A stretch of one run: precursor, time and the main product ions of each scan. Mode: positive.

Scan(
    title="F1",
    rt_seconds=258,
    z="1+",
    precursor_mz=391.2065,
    mzs=np.array([136.9414, 213.8689, 278.7660, 280.1791, 290.1113, 330.9700, 373.1973, 391.2051]),
    intensities=np.array([3, 3, 3, 3, 3, 3, 6, 100])
)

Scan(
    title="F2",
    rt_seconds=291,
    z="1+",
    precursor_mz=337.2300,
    mzs=np.array([62.9293, 64.9750, 113.9781, 319.2257, 337.2333]),
    intensities=np.array([6, 6, 9, 15, 100])
)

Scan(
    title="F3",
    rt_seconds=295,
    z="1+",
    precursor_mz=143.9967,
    mzs=np.array([60.9581, 62.9294, 79.0180, 84.9598, 88.0233, 97.0077, 102.9701, 103.9553, 120.0236, 120.9648, 121.9661, 122.0192]),
    intensities=np.array([6, 16, 13, 48, 9, 8, 10, 12, 21, 7, 100, 44])
)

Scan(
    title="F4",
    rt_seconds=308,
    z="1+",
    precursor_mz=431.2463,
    mzs=np.array([204.9441, 284.9505, 393.2335, 413.2361, 431.2464]),
    intensities=np.array([5, 5, 6, 30, 100])
)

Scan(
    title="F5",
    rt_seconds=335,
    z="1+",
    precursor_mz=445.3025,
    mzs=np.array([119.0856, 281.8867, 410.0359, 445.3026]),
    intensities=np.array([15, 7, 8, 100])
)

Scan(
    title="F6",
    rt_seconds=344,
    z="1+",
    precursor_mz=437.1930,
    mzs=np.array([64.0320, 150.1662, 437.1963]),
    intensities=np.array([18, 22, 100])
)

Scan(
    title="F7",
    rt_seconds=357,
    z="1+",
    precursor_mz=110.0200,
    mzs=np.array([67.0546, 72.9374, 77.9989, 87.0041, 96.0093]),
    intensities=np.array([5, 4, 11, 100, 10])
)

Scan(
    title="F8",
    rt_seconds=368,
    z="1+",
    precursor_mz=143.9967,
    mzs=np.array([56.9653, 60.9581, 62.9294, 70.0129, 79.0181, 84.9598, 88.0233, 97.0079, 103.9555, 120.0237, 120.9650, 121.9661, 122.0194]),
    intensities=np.array([3, 10, 17, 15, 58, 32, 26, 4, 12, 7, 9, 100, 27])
)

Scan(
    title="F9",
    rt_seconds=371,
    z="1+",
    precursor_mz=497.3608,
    mzs=np.array([73.0032, 86.0965, 184.0732, 215.8979, 219.0398, 362.6817, 437.2111, 466.2722, 497.3619]),
    intensities=np.array([5, 9, 100, 7, 6, 8, 7, 8, 86])
)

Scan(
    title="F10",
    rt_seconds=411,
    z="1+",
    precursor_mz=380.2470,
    mzs=np.array([53.9115, 100.1278, 123.0440, 124.0474, 142.0412, 315.0031, 339.2213, 340.2224, 357.2329, 361.2744, 362.2817]),
    intensities=np.array([5, 5, 66, 7, 6, 7, 100, 8, 75, 11, 7])
)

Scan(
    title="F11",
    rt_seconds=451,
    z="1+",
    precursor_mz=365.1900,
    mzs=np.array([137.9302, 141.9414, 162.8703, 176.7898, 279.1052, 281.1190, 288.1955, 297.1141, 299.1306, 301.1458, 302.1485, 319.1563]),
    intensities=np.array([4, 4, 5, 5, 5, 20, 5, 7, 21, 100, 7, 71])
)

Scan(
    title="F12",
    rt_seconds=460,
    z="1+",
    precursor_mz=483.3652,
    mzs=np.array([52.8272, 53.7774, 58.2584, 64.1240, 69.6328, 71.5170, 85.5118, 103.7975, 104.5158, 108.8202, 115.0365, 118.7300, 128.1774, 186.2213, 483.3654]),
    intensities=np.array([4, 4, 4, 5, 4, 5, 5, 5, 5, 5, 40, 4, 5, 5, 100])
)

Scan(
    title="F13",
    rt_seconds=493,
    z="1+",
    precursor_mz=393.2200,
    mzs=np.array([307.1343, 309.1510, 311.1652, 327.1617, 329.1770, 330.1803, 347.1882]),
    intensities=np.array([18, 19, 19, 12, 100, 12, 37])
)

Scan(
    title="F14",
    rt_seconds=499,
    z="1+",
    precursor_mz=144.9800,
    mzs=np.array([62.9294, 103.9554, 121.9660, 144.9817]),
    intensities=np.array([20, 14, 100, 4])
)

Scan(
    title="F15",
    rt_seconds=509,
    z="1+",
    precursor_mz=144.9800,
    mzs=np.array([62.9294, 103.9555, 121.9661, 144.9821]),
    intensities=np.array([19, 12, 100, 3])
)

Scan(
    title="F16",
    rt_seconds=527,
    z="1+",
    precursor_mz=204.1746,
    mzs=np.array([72.9373, 90.9475, 112.9666, 113.9636, 131.9741, 154.9900, 204.1744]),
    intensities=np.array([8, 3, 3, 100, 38, 9, 13])
)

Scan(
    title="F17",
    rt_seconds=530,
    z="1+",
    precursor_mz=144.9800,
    mzs=np.array([62.9294, 103.9555, 121.9661, 144.9819]),
    intensities=np.array([18, 14, 100, 5])
)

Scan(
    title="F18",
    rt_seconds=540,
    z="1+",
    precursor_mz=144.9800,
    mzs=np.array([62.9294, 103.9556, 120.9647, 121.9661, 144.9821]),
    intensities=np.array([19, 14, 4, 100, 3])
)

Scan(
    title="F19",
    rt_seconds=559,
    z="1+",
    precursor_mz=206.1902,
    mzs=np.array([113.9636, 114.9658, 115.9640, 133.9745, 156.9907, 165.9910, 184.0011, 206.1903]),
    intensities=np.array([11, 6, 66, 20, 2, 6, 9, 100])
)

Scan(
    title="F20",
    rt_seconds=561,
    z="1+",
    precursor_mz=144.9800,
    mzs=np.array([62.9294, 103.9556, 120.9649, 121.9661, 144.9824]),
    intensities=np.array([21, 14, 3, 100, 4])
)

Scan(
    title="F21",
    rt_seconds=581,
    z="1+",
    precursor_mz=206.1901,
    mzs=np.array([115.9640, 133.9744, 156.9902, 165.9910, 184.0016, 206.1904]),
    intensities=np.array([94, 27, 3, 8, 11, 100])
)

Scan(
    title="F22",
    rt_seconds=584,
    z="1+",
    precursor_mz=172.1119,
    mzs=np.array([72.0446, 89.0709, 116.9716, 172.1120]),
    intensities=np.array([13, 21, 12, 100])
)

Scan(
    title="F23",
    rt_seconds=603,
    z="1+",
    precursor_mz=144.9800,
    mzs=np.array([62.9295, 103.9556, 121.9661]),
    intensities=np.array([17, 11, 100])
)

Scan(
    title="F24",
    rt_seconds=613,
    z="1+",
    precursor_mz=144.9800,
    mzs=np.array([62.9294, 103.9555, 121.9661]),
    intensities=np.array([20, 15, 100])
)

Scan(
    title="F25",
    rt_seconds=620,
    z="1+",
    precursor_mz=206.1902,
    mzs=np.array([85.0882, 115.9640, 133.9746, 165.9910, 184.0013, 206.1904]),
    intensities=np.array([2, 63, 16, 3, 3, 100])
)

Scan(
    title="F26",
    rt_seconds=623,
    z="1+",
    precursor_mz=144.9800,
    mzs=np.array([62.9294, 103.9556, 120.9648, 121.9661, 144.9822]),
    intensities=np.array([21, 11, 3, 100, 5])
)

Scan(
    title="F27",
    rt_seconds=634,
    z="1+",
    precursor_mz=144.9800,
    mzs=np.array([62.9294, 103.9554, 121.9661, 144.9819]),
    intensities=np.array([20, 12, 100, 3])
)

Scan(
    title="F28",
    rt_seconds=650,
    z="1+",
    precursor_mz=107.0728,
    mzs=np.array([53.8958, 66.9282, 107.0729]),
    intensities=np.array([5, 5, 100])
)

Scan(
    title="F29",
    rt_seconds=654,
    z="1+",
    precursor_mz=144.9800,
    mzs=np.array([62.9294, 103.9559, 121.9661]),
    intensities=np.array([19, 12, 100])
)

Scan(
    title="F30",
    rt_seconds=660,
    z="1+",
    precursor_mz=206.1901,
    mzs=np.array([69.9285, 115.9641, 133.9750, 161.0743, 165.9918, 184.0018, 206.1904]),
    intensities=np.array([2, 51, 15, 2, 3, 4, 100])
)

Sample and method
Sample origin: Rattus
MS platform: Q Exactive
Study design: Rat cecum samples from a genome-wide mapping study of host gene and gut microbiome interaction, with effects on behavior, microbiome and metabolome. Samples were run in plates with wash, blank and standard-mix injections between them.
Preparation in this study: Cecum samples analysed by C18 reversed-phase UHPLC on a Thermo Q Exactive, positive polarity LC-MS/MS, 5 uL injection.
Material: cecum
Method: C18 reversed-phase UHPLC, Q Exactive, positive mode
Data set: SEED - Rat Cecum
